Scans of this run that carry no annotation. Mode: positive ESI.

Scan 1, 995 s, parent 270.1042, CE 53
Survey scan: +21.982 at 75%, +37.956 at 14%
52.9838 12
64.0504 17
75.0757 100
92.0022 39
176.0502 14
185.1276 28
207.1098 51
229.0915 66

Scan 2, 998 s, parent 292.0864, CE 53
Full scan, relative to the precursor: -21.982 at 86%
173.9273 19
207.1095 50
229.0909 100
254.7421 19

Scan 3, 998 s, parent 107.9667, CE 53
54.5487 100
74.3922 99

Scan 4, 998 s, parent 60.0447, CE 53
60.0447 8
60.0559 2
60.0811 100

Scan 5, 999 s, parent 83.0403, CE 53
55.5360 93
56.2102 89
73.8141 100

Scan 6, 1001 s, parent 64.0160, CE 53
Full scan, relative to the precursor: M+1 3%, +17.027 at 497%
60.6291 51
62.4035 54
64.0184 100

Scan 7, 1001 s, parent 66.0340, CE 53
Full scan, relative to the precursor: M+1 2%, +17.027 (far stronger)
53.0024 4
56.6294 3
58.1679 3
66.0340 100

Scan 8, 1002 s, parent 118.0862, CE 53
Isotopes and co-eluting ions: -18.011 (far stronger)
58.0655 51
74.9521 18
89.0680 48
118.0865 100

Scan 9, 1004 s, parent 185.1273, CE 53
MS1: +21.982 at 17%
64.0503 23
75.0757 100
122.0845 13
138.1055 7
167.1036 5
185.1273 30

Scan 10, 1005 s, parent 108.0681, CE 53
63.1420 74
80.4635 83
103.8436 99
106.3674 100

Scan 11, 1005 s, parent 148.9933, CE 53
63.0052 72
92.0012 96
99.9834 100

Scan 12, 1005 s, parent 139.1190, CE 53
53.1730 24
56.9341 25
77.0273 34
92.1104 100

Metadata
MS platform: Thermo Q Exactive Orbitrap
Run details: run type: blank
Project: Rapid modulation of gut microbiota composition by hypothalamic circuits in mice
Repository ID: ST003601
